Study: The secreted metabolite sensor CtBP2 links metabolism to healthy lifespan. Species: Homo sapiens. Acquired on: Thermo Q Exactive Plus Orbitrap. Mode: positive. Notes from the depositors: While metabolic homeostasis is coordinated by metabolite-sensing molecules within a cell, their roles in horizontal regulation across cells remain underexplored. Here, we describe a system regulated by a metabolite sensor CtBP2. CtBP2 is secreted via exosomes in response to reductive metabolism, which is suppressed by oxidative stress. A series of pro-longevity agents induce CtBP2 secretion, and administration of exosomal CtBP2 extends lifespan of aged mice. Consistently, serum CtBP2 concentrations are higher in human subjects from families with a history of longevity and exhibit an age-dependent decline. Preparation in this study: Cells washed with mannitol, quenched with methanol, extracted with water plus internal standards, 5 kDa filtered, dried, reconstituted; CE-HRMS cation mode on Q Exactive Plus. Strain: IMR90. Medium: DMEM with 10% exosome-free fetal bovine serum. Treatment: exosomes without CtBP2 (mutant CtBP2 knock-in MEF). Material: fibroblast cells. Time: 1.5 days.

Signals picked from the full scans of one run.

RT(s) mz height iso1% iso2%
1062 164.984 5.3e4 - -
1062 359.521 5.1e4 24 -
1062 132.958 3.0e4 - -
1062 184.073 2.7e4 - -
1062 136.953 2.3e4 - -
1062 184.995 1.7e4 - -
1062 196.974 1.3e4 - -
1062 172.531 1.3e4 - -
1063 333.569 3.5e4 - -
1063 332.551 1.4e4 - -
1064 123.055 1.7e4 - -
1064 132.958 2.0e4 - -
1065 258.104 1.7e4 - -
1065 69.113 1.9e4 - -
1065 450.560 1.5e4 - -
1066 114.091 1.2e5 7 -
1066 61.028 4.6e4 - -
1066 93.055 2.7e4 - -
1066 664.618 1.7e4 12 -
1066 118.086 1.4e5 6 -
1067 111.044 1.4e5 - -
1067 69.033 8.2e4 - -
1067 75.044 1.8e4 - -
1067 99.044 1.1e5 - -
1067 283.010 1.1e5 6 13
1067 541.600 3.6e4 46 -
1067 267.038 1.4e4 - -
1067 338.596 1.3e4 31 -
1068 85.028 9.4e4 - -
1068 87.044 6.0e4 - -
1068 278.008 2.4e4 - -
1068 211.046 2.4e4 - -
1068 210.547 2.2e4 - -
1068 192.979 1.7e4 - -
1068 282.003 1.6e4 - -
1068 209.048 1.5e4 - -
1068 253.049 1.5e4 - -
1068 212.043 1.3e4 - -
1068 73.065 5.1e4 - -
1068 171.149 1.3e4 - -
1069 424.102 9.2e4 28 -
1069 145.097 3.9e4 - -
1069 202.059 3.0e4 - -
1069 667.086 2.7e4 - -
1069 103.039 1.2e4 - -
1069 114.066 1.2e4 - -
1069 293.099 6.3e4 23 -
1069 117.054 6.0e4 - -
1069 394.122 3.1e4 - -
1069 381.434 1.8e4 - -
1069 414.081 1.7e4 - -
1069 237.196 1.6e4 - -
1070 384.138 9.9e4 9 -
1070 219.187 2.4e4 - -
1070 227.175 2.1e4 - -
1070 349.914 2.0e4 - -
1070 100.076 1.9e4 - -
1070 391.626 1.7e4 - -
1070 484.165 1.6e4 - -
1070 376.650 1.4e4 - -
1070 87.044 1.4e5 - -
1070 75.044 8.8e4 - -
1070 61.028 7.6e4 - -
1070 183.060 6.1e4 - -
1070 115.036 2.2e4 - -
1070 74.060 2.2e4 - -
1070 300.586 2.0e4 - -
1070 389.150 1.8e4 - -
1071 126.022 9.1e4 - -
1071 228.144 6.3e4 - -
1071 418.076 5.7e4 - -
1071 389.122 5.6e4 - -
1071 91.039 4.6e4 - -
1071 457.276 3.1e4 - -
1071 514.640 2.4e4 - -
1071 242.123 1.9e4 - -
1071 303.083 1.8e4 - -
1072 483.164 9.1e4 42 -
1072 354.284 7.8e4 22 -
1072 212.113 7.6e4 - -
1072 480.352 4.9e4 - -
1072 391.126 4.7e4 - -
1072 389.110 4.4e4 - -
1072 240.180 4.1e4 - -
1072 243.118 3.4e4 - -
1072 103.039 3.2e4 - -
1072 214.128 3.0e4 - -
1072 454.632 3.0e4 - -
1072 496.347 2.4e4 - -
1072 141.091 2.2e4 - -
1072 183.056 9.1e4 - -
1072 81.033 8.9e4 - -
1072 302.085 5.7e4 30 -
1072 184.073 3.7e4 - -
1072 110.081 2.2e4 - -
1072 666.132 2.2e4 - -
1072 624.033 1.9e4 - -
1073 73.028 7.8e4 - -
1073 201.116 6.1e4 - -
1073 135.101 2.6e4 - -
1073 368.299 2.6e4 - -
1073 184.085 2.5e4 - -
1073 184.093 8.0e4 - -
1073 365.079 6.1e4 - -
1073 433.115 5.5e4 - -
1073 268.211 2.6e4 - -
1074 365.247 1.4e5 - -
1074 382.315 5.0e4 - -
1074 310.104 4.3e4 - -
1074 183.079 1.4e5 - -
1074 366.179 7.6e4 - -
1074 159.065 6.2e4 - -
1074 338.261 5.0e4 - -
1074 103.075 4.1e4 - -
1074 207.159 1.7e4 - -
1075 67.566 2.5e4 - -
1076 223.154 9.3e4 - -
1076 73.028 8.3e4 - -
1076 163.133 6.2e4 - -
1076 365.391 6.0e4 - -
1076 71.049 4.1e4 - -
1076 183.564 1.9e4 - -
1076 364.420 1.6e4 - -
1076 184.094 1.4e4 - -
1076 375.149 1.2e4 - -
1077 70.037 3.8e4 - -
1077 263.221 1.9e4 - -
1077 381.434 1.3e5 - -
1077 349.914 1.2e5 - -
1077 177.622 1.1e5 - -
1077 188.806 1.1e5 - -
1077 147.059 5.5e4 - -
1077 91.039 4.9e4 - -
1077 182.822 2.1e4 - -
1077 94.058 1.9e4 - -
1078 258.118 1.1e5 - -
1078 365.142 8.9e4 - -
1078 163.075 4.7e4 - -
1078 73.027 3.2e4 - -
1078 81.033 1.2e5 - -
1078 366.179 7.6e4 - -
1078 161.096 6.8e4 - -
1078 101.060 5.3e4 - -
1078 74.096 4.2e4 - -
1079 201.112 5.7e4 - -
1079 182.820 3.2e4 - -
1079 182.611 2.5e4 - -
1079 88.047 1.2e4 - -
1080 177.623 1.4e5 - -
1080 349.917 1.4e5 - -
1080 188.805 1.4e5 - -
1080 310.096 8.8e4 - -
1080 103.039 6.5e4 - -
1080 365.913 4.8e4 - -
1080 62.752 3.5e4 - -
1080 203.052 1.9e4 - -
1080 86.032 1.9e4 - -
1080 183.431 1.5e4 - -
1080 381.430 1.4e5 - -
1080 91.290 8.3e4 - -
1080 364.936 6.4e4 - -
1080 490.179 5.5e4 - -
1080 62.752 5.3e4 - -
1080 364.415 1.9e4 - -
1080 85.027 1.7e4 - -
1080 148.063 1.3e4 - -
1081 73.028 1.0e5 - -
1081 100.047 4.9e4 - -
1081 149.069 4.1e4 - -
1081 349.170 3.9e4 - -
1081 212.112 3.8e4 - -
1081 222.045 1.7e4 - -
1081 167.080 1.3e5 - -
1081 165.071 1.3e5 - -
1081 183.095 1.1e5 - -
1081 91.039 7.5e4 - -
1081 365.394 6.9e4 - -
1081 364.939 5.9e4 - -
1081 201.116 1.5e4 - -
1082 183.075 8.1e4 - -
1082 147.062 5.0e4 - -
1082 167.091 3.5e4 - -
1082 183.564 3.3e4 - -
1082 183.065 4.6e4 - -
1082 70.037 4.3e4 - -
1083 165.079 7.1e4 - -
1083 183.103 6.7e4 - -
1083 147.061 5.6e4 - -
1083 183.094 1.1e5 - -
1083 376.650 4.2e4 - -
1083 183.062 3.8e4 - -
1084 183.166 9.0e4 - -
1084 131.059 3.6e4 - -
1084 179.106 3.5e4 - -
1084 363.827 1.8e4 - -
1084 182.741 1.3e4 - -
1085 177.622 1.4e5 - -
1085 183.073 8.6e4 - -
1085 183.097 7.7e4 - -
1085 184.085 4.6e4 - -
